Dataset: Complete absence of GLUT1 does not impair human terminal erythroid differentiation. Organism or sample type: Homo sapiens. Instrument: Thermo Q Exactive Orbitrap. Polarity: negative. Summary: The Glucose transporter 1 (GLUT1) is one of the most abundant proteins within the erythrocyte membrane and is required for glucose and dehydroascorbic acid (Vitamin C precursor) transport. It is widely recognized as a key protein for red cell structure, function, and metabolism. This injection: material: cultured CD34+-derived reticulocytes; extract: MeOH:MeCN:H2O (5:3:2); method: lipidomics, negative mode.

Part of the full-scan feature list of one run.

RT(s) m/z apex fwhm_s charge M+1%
63 540.0536 2.6e4 7 - -
63 606.0745 2.3e4 8 - -
63 245.0929 1.7e4 7 - -
63 178.9773 1.3e4 5 - -
64 295.0500 8.1e4 6 - -
64 210.9308 3.6e4 45 - -
64 662.1021 2.4e4 7 - -
64 401.0974 1.8e4 3 - -
64 341.1088 1.7e4 16 - -
64 351.2026 1.4e4 3 - -
64 565.0475 1.4e4 4 - -
64 893.1556 1.3e4 6 - -
64 156.8647 1.3e4 4 - -
64 214.1081 1.0e4 3 - -
64 153.8675 1.6e5 9 - -
64 135.8936 1.1e5 25 - -
64 163.8393 7.8e4 8 - -
64 211.0753 5.5e4 7 - -
64 322.0689 4.3e4 8 - -
64 137.8906 4.0e4 19 - -
64 196.8539 3.8e4 31 - -
64 193.8541 3.0e4 21 - -
64 167.8333 2.5e4 8 - -
64 238.0892 2.4e4 8 - -
64 190.8550 2.1e4 32 - -
64 144.8652 2.0e4 10 - -
64 209.1178 2.0e4 9 - -
64 198.8559 1.9e4 12 - -
64 192.8558 1.6e4 10 - -
64 141.0215 1.4e4 5 - -
64 198.8509 1.2e4 13 - -
64 307.9583 9.7e3 3 - -
65 155.8645 1.1e5 9 - -
65 165.8363 8.1e4 9 - -
65 209.8493 7.9e4 32 - -
65 354.0612 6.4e4 8 - -
65 226.1809 3.0e4 3 - -
65 190.8586 2.9e4 9 - -
65 286.2025 2.6e4 4 - -
65 328.0586 2.6e4 8 - -
65 215.0324 1.8e4 5 - -
65 311.0241 1.8e4 3 - -
65 146.8623 1.6e4 5 - -
65 401.1300 1.5e4 6 - -
65 254.0894 1.2e4 6 - -
65 132.0443 1.2e4 20 - -
65 357.0502 1.1e4 2 - -
65 195.1383 1.1e5 4 1 15
65 239.1286 9.9e4 3 - -
65 154.8677 1.9e4 8 - -
65 157.8615 1.8e4 8 - -
65 387.0260 1.8e4 7 - -
65 236.0791 1.7e4 9 - -
65 335.0895 1.4e4 5 - -
65 209.0595 1.4e4 3 - -
65 238.8698 1.4e4 26 - -
65 265.0498 1.3e4 11 - -
66 206.8502 7.2e4 32 - -
66 654.1105 3.0e4 3 - -
66 164.0204 2.7e4 38 - -
66 159.9382 1.9e4 113 - -
66 347.0396 1.3e4 11 - -
66 160.0969 1.1e4 5 - -
66 283.1090 1.1e4 3 - -
66 266.1034 1.0e4 2 - -
66 1159.1664 8.8e3 3 - -
66 170.8323 3.9e4 17 - -
66 168.8353 2.6e4 12 - -
66 214.1444 1.3e4 24 - -
66 249.1355 1.2e4 10 - -
66 158.0893 1.1e4 8 - -
66 526.2228 3.6e4 3 - -
66 245.1504 1.3e4 49 - -
66 803.1044 1.0e4 4 - -
67 241.1555 1.4e4 26 - -
67 189.1026 9.7e3 4 - -
67 253.1556 9.4e3 4 - -
67 179.0705 1.6e4 59 - -
67 289.1668 9.5e3 4 - -
67 273.1352 9.5e3 4 - -
68 301.1212 3.0e4 4 - -
68 168.9884 1.3e4 5 - -
68 207.1384 1.2e4 2 - -
68 212.0746 1.2e5 4 1 11
68 362.9698 9.0e4 3 - -
68 251.1650 1.1e4 4 - -
68 296.9779 2.1e4 3 - -
68 235.1335 1.7e4 61 - -
68 176.0920 8.9e3 3 - -
68 595.1212 7.7e3 3 - -
69 227.1077 1.7e4 7 - -
69 174.9331 1.4e4 27 - -
69 308.1618 1.0e4 7 - -
69 255.2188 7.7e3 6 - -
70 238.1194 1.2e4 9 - -
70 362.1723 9.9e3 2 - -
70 1159.1672 9.6e3 2 - -
70 229.1191 7.7e3 3 - -
70 238.1558 1.2e4 18 - -
70 237.9731 1.1e4 5 - -
70 170.0926 1.1e4 6 - -
70 221.0815 1.0e4 6 - -
70 198.1242 9.6e3 4 - -
71 1227.3385 9.1e4 2 1 74
71 267.1140 5.9e4 3 - -
71 614.1732 4.3e4 3 1 32
71 695.1688 3.0e4 3 1 44
71 601.1660 1.7e4 2 - -
71 649.1425 1.6e4 2 - -
71 171.9460 1.2e4 3 - -
71 243.1348 1.1e4 7 - -
71 218.9579 1.1e4 8 - -
71 1157.1688 1.0e4 4 - -
71 194.0815 9.9e3 4 - -
71 182.9495 9.5e3 6 - -
71 255.1713 8.9e3 3 - -
71 221.0664 8.9e3 5 - -
71 142.9238 8.8e3 3 - -
71 295.2279 8.1e3 5 - -
71 569.1725 4.2e4 3 1 39
71 711.1418 1.3e4 2 - -
71 234.8720 1.2e4 8 - -
71 165.0184 1.1e4 6 - -
71 223.0819 8.7e3 3 - -
71 128.0704 9.5e3 6 - -
72 188.0921 1.2e4 5 - -
72 241.1083 1.1e4 5 - -
72 179.1011 9.1e3 5 - -
72 201.9402 8.5e3 2 - -
72 252.1353 1.3e4 25 - -
72 235.9611 8.6e3 7 - -
73 153.0910 1.3e4 23 - -
73 181.0862 1.1e4 9 - -
73 201.0766 1.1e4 10 - -
73 219.1749 2.3e4 3 - -
73 153.0546 1.0e4 9 - -
73 305.0230 9.3e3 6 - -
73 227.9895 9.1e3 7 - -
73 173.0923 8.7e3 6 - -
73 263.1653 5.1e4 3 - -
73 182.1178 9.3e3 18 - -
73 273.1353 9.1e3 4 - -
73 192.9807 9.0e3 14 - -
73 189.1026 8.3e3 2 - -
74 213.0552 1.4e5 3 1 16
74 201.0152 8.9e3 2 - -
74 242.1839 1.0e4 11 - -
75 187.0091 1.6e4 51 - -
75 237.9779 1.2e4 2 - -
75 261.1356 9.1e3 3 - -
75 160.9344 3.3e4 104 - -
75 162.9389 2.1e4 28 - -
75 271.9406 1.9e4 21 - -
75 1178.1775 1.7e4 22 - -
75 270.2521 1.6e4 57 - -
75 244.1553 9.8e3 9 - -
75 194.0815 9.8e3 3 - -
75 159.0139 9.2e3 6 - -
75 267.1139 1.1e5 3 1 19
75 390.9950 8.1e4 3 1 19
75 373.0727 5.8e4 3 - -
75 290.5486 2.1e4 2 - -
75 155.9874 1.9e4 2 - -
75 876.1467 1.9e4 12 - -
75 261.0218 1.8e4 2 - -
75 483.1516 1.6e4 5 - -
75 298.0464 1.4e4 19 - -
75 465.9500 1.4e4 2 - -
75 466.9491 1.4e4 2 - -
75 213.9079 1.2e4 22 - -
75 327.0464 1.2e4 2 - -
75 198.0766 1.1e4 5 - -
75 253.1556 1.0e4 11 - -
75 167.0897 9.6e3 9 - -
75 130.0497 9.1e3 7 - -
76 188.7947 8.9e4 3 - -
76 354.0657 6.0e4 3 - -
76 583.1468 5.7e4 2 1 26
76 174.9916 3.8e4 67 - -
76 275.1654 3.0e4 3 - -
76 199.0420 2.3e4 2 - -
76 376.0475 2.1e4 2 - -
76 610.3364 1.9e4 5 - -
76 468.9496 1.7e4 2 - -
76 249.1532 1.7e4 4 - -
76 1175.1795 1.6e4 20 - -
76 477.2133 1.4e4 16 - -
76 187.2358 1.4e4 2 - -
76 242.0052 1.3e4 33 - -
76 271.2280 1.3e4 26 - -
76 221.0815 1.3e4 15 - -
76 246.1247 1.3e4 13 - -
76 231.1429 1.0e4 3 - -
76 265.1560 8.6e3 3 - -
76 269.1313 3.6e4 2 - -
76 202.9868 2.6e4 87 - -
76 1115.2119 1.7e4 16 1 90
76 141.0545 1.5e4 58 - -
76 184.0521 1.5e4 2 - -
76 239.0668 1.1e4 9 - -
